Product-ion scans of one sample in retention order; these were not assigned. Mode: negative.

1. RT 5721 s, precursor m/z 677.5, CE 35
375.3:12 392.9:19 397.2:9 412.3:12 413.3:14 547.2:9 571.5:9 578.1:13 593.4:14 596.8:11 605.2:16 613.1:17 631.2:100 631.9:23 633.4:30 640.2:10 641.5:36 659.0:62 659.7:25 660.4:42 662.2:15 677.6:33

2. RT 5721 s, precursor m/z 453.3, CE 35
407.4:19 408.4:100 435.6:7

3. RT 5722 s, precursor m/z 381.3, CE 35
293.1:4 312.6:7 313.4:8 319.2:9 335.1:17 335.9:7 337.3:33 341.2:23 343.2:9 347.2:5 362.8:11 363.5:100

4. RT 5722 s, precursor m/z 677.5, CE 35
269.4:8 352.3:10 409.8:12 439.6:10 458.3:7 529.8:20 566.9:14 590.6:18 597.8:9 599.1:20 601.4:25 606.3:17 616.3:8 632.5:5 634.7:45 642.2:16 651.9:6 660.2:100 661.1:56 662.0:41 663.2:9 675.0:26

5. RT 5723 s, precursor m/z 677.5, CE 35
348.5:19 433.6:21 495.5:17 503.8:15 527.6:17 593.3:36 605.5:20 609.3:25 610.8:16 611.9:24 613.0:18 623.5:15 631.4:22 633.6:64 634.5:16 641.5:35 654.0:26 659.1:100 660.0:98 660.7:24 661.9:15 677.8:24

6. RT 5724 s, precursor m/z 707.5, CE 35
277.2:100 279.2:85 299.4:19 445.4:9 447.2:8 454.0:11 615.2:8 619.6:7 634.7:6 637.5:7 640.7:27 645.4:6 646.3:14 653.6:46 661.1:46 663.0:15 689.0:30 690.2:51 691.4:12 697.4:31 699.5:7 707.3:18

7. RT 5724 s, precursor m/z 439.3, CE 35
247.3:17 268.6:19 305.3:36 322.8:27 337.4:21 349.3:41 351.3:13 367.5:25 370.9:42 377.6:25 381.5:53 384.2:12 393.0:25 394.3:13 395.5:73 403.4:24 404.5:35 410.6:14 415.1:14 420.8:65 421.4:100 429.6:31

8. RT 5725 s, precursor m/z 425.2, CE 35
335.5:6 353.3:13 358.9:5 363.7:5 367.1:5 379.3:19 380.6:7 381.7:4 389.3:7 407.3:100 408.4:9

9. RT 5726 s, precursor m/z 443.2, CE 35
185.1:7 187.4:7 214.0:10 231.3:7 277.3:7 292.9:12 300.0:10 335.3:15 337.4:23 353.3:79 355.6:7 369.0:7 375.1:15 381.4:12 387.4:100 388.3:12 389.4:25 397.2:18 399.5:26 407.4:13 424.1:7 425.3:62

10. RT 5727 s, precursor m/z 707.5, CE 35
277.3:100 279.3:82 299.2:13 445.3:15 447.3:12 527.2:5 546.8:9 590.7:9 591.5:9 603.7:5 627.7:6 628.8:7 642.5:4 651.7:6 653.5:19 661.3:10 663.1:9 665.1:5 673.5:4 678.4:6 687.2:7 688.9:19

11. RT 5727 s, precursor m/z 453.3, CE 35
407.5:7 408.4:100 436.0:9

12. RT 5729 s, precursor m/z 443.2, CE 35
151.0:7 227.2:6 259.2:7 277.7:6 293.1:5 335.2:13 337.4:12 353.3:34 355.3:10 369.3:5 371.3:18 375.1:7 384.4:6 387.3:100 389.5:31 390.5:8 391.3:5 399.3:33 406.4:10 407.3:41 415.4:7 425.3:54

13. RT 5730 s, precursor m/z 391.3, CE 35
327.3:17 337.3:10 345.3:100 346.1:4 347.1:5 373.2:77 374.4:10 375.3:11

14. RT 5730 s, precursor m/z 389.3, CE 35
371.4:100 372.4:13 373.3:12

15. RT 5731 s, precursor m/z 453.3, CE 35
407.4:100 435.1:5

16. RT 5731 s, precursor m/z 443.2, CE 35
173.1:7 209.1:5 235.2:5 277.3:6 279.2:6 293.2:10 295.3:6 335.4:15 337.3:12 339.3:9 341.3:5 353.4:41 355.5:5 371.4:11 375.2:7 387.3:100 388.4:10 389.5:23 397.2:12 399.3:15 407.5:16 425.4:31

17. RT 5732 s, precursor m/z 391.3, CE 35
327.4:13 337.2:7 345.2:100 347.2:5 373.3:76 374.3:9 375.3:5

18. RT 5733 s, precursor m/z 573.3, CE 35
519.6:100 529.1:7 555.0:8 555.7:8

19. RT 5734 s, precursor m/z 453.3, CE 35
407.4:100 435.1:5

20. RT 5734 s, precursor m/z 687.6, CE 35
641.7:100

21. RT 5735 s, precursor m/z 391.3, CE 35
327.4:17 337.2:7 345.2:100 346.2:5 355.5:4 373.3:96 374.2:7 375.5:9

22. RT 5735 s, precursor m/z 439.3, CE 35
274.8:12 289.2:8 331.2:11 335.3:7 349.4:23 352.9:17 355.1:12 367.3:24 371.8:20 377.8:8 381.3:60 393.0:28 394.1:21 395.4:37 396.5:14 397.3:8 401.3:19 403.4:46 411.2:20 421.1:100 422.2:24 433.1:8

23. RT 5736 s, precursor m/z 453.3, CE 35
407.4:100 435.1:5

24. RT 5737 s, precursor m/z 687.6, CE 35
641.1:6 641.7:100 669.1:6

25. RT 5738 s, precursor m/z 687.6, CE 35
417.8:5 581.2:7 642.7:100 668.0:5 670.4:13

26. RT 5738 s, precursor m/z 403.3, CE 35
148.9:13 151.0:7 265.2:5 303.2:8 315.2:6 339.4:27 341.1:6 343.4:8 345.3:11 357.0:18 358.8:5 367.4:6 383.0:5 385.2:100 386.2:7 387.4:65 397.3:9

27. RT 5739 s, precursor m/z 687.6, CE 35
641.7:100 669.7:6 670.4:5 687.5:5

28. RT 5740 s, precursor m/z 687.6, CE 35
581.0:8 606.1:5 620.2:4 642.6:100 652.7:8 670.0:7 673.4:6

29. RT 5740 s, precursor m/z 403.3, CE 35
149.4:5 151.0:6 152.9:6 159.0:5 245.4:11 261.1:6 289.3:10 328.7:7 339.4:23 344.6:7 357.2:20 358.8:8 359.8:6 375.4:4 379.9:5 384.1:8 385.3:100 387.4:72 397.2:4

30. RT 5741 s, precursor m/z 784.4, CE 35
454.2:100 455.3:46 525.7:4 741.6:5 748.6:8 749.6:28 767.2:10 768.0:9 784.8:5

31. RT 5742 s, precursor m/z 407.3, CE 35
343.4:7 389.4:100

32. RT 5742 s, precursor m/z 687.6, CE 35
581.1:6 588.5:4 641.7:16 642.7:100 670.7:7

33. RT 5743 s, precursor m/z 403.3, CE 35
150.7:8 153.1:13 292.9:11 339.4:37 356.9:11 358.1:12 358.8:7 359.6:5 367.2:5 371.4:6 375.9:17 376.8:7 383.3:11 384.4:5 385.4:86 387.5:100 403.1:9

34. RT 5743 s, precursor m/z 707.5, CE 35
277.2:83 279.4:100 288.1:5 299.2:11 407.0:8 435.2:8 444.9:7 447.4:14 523.5:4 525.7:6 580.1:5 635.4:11 653.5:7 661.4:7 668.0:5 671.2:6 679.3:7 687.8:14 688.9:27 689.6:35 690.5:7 707.3:7

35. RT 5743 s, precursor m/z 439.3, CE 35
207.3:7 264.1:6 286.0:12 325.5:4 331.0:9 333.3:4 336.4:6 339.3:9 351.1:6 375.6:8 382.8:7 385.3:15 393.2:14 395.5:10 397.2:5 401.5:9 402.4:9 403.4:22 410.6:11 411.6:6 421.3:100 422.1:12

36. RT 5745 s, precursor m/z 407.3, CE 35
343.4:7 389.4:100

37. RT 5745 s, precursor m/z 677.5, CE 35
217.0:14 324.3:21 336.7:13 359.5:9 409.0:14 424.1:13 440.3:20 441.5:9 480.2:22 573.7:9 577.1:23 593.0:27 609.8:49 613.0:33 631.2:100 632.8:20 634.2:69 641.6:30 658.4:16 659.3:87 669.1:33 677.7:84

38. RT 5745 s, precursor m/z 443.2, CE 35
225.1:6 263.1:6 271.2:64 297.5:7 337.4:8 349.3:10 353.3:21 371.1:7 381.1:100 387.2:6 388.5:33 389.5:27 390.6:9 399.4:17 401.1:11 407.5:11 408.6:15 409.4:11 416.2:6 426.5:19 427.2:26 427.8:18

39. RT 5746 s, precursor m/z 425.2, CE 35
277.3:5 327.3:7 353.2:17 363.5:7 373.3:8 379.2:23 380.6:11 381.4:21 389.4:8 407.2:100

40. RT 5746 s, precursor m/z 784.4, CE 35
439.3:6 454.2:100 455.4:62 739.1:4 748.7:13 749.7:27 767.1:9 768.4:6

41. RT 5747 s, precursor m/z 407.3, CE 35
343.4:9 389.4:100

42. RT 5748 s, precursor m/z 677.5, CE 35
271.5:6 292.9:6 407.0:7 411.1:12 593.3:13 594.0:6 603.4:8 609.3:4 613.1:42 614.1:6 619.4:6 631.4:17 633.4:8 634.3:10 639.5:5 641.3:44 642.5:6 643.7:5 649.4:5 659.4:100 660.4:26 661.8:12

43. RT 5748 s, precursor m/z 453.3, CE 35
407.6:28 408.4:100 435.6:6

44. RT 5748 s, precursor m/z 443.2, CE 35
271.3:21 313.2:6 335.3:6 337.4:15 349.2:7 353.4:9 355.4:15 381.1:100 383.5:4 388.5:20 389.5:15 390.5:6 391.5:6 399.3:7 401.2:16 407.2:4 409.3:10 426.7:23 427.3:26 427.9:7

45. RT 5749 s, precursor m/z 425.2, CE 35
173.0:4 277.5:4 295.2:6 311.0:5 339.3:4 353.3:16 363.4:8 379.3:23 380.8:4 381.6:7 389.5:6 405.2:7 407.3:100 408.3:10 409.3:4

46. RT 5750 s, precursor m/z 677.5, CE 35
297.5:25 300.9:17 409.4:17 441.5:13 574.2:14 587.2:14 604.9:20 609.3:52 613.2:34 621.0:14 623.7:16 630.9:47 631.5:43 632.7:24 633.6:49 641.7:21 655.0:18 658.7:57 659.6:100 667.9:30 668.6:26 677.3:68

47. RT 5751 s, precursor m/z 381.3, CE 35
119.2:6 168.9:23 202.9:5 239.0:6 251.3:11 255.5:8 265.4:12 267.4:7 287.1:22 322.0:10 323.2:8 325.1:24 335.3:5 337.3:56 338.9:10 345.2:27 349.5:4 353.5:4 361.0:15 363.1:100 363.9:48 380.9:8

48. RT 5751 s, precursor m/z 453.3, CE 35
408.3:100 436.1:6

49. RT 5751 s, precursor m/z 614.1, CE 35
307.2:23 313.2:19 355.4:13 380.5:12 410.6:11 413.5:37 447.1:24 463.0:19 479.5:16 485.6:15 546.2:26 551.4:14 559.6:22 566.5:13 568.0:67 578.2:32 586.5:17 594.2:39 595.7:96 596.7:100 597.4:18 598.5:24

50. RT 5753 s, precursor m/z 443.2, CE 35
185.3:5 277.3:6 324.2:5 335.3:10 337.2:23 351.2:7 353.3:42 355.4:11 375.1:5 379.0:8 381.3:9 383.3:6 387.4:100 389.3:45 397.4:6 399.4:11 406.2:7 407.2:22 424.7:10 425.4:29 427.3:9

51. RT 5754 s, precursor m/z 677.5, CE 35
271.1:83 321.3:8 401.0:8 411.1:8 425.4:12 511.4:21 569.5:22 599.9:11 607.2:14 611.6:44 612.5:16 615.0:23 619.9:23 625.6:19 629.4:29 633.3:51 634.3:34 635.1:60 649.1:21 661.3:100 662.0:16 663.1:18

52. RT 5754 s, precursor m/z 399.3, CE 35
153.0:5 291.5:5 325.4:9 335.5:5 337.9:4 343.5:20 345.2:6 353.4:6 355.2:16 363.1:9 363.9:21 381.2:30 382.0:100 383.3:5

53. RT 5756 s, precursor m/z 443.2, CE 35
164.8:5 275.2:5 277.2:6 295.3:4 313.4:5 335.3:19 350.7:4 353.3:36 355.3:9 371.1:8 387.4:100 389.3:41 399.3:32 407.4:30 415.1:9 424.4:10 425.3:24 442.9:7

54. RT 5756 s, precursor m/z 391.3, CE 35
327.4:25 337.2:9 345.3:100 371.2:6 373.3:79 374.4:7

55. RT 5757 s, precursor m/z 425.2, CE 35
353.3:16 363.4:11 379.4:8 381.1:23 389.5:6 407.3:100 408.5:10

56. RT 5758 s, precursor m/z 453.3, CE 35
407.4:100 435.0:5

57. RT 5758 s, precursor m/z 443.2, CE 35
277.3:8 293.2:6 351.3:6 353.3:17 374.9:8 387.3:100 388.4:10 389.6:30 390.5:5 397.6:6 398.8:8 399.5:5 400.3:5 407.3:11 425.2:22

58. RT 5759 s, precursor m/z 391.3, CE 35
327.4:36 333.2:6 337.3:17 344.7:16 345.4:100 355.1:5 372.7:9 373.3:96 374.4:10 375.4:11

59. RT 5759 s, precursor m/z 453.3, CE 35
407.5:19 408.5:100 436.4:6

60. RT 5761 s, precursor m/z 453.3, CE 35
407.4:100 435.1:6

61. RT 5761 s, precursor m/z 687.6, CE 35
641.0:8 641.8:100 669.2:7

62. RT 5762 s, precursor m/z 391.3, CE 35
327.3:9 337.4:17 345.2:100 355.6:5 372.5:5 373.4:80 374.2:7

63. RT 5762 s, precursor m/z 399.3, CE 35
325.4:4 343.4:7 355.5:8 364.0:25 381.7:100

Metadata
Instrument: LTQ-FT (Thermo Fisher Scientific)
Sample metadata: a blank or control run
Project: LC-MS analysis of parsley
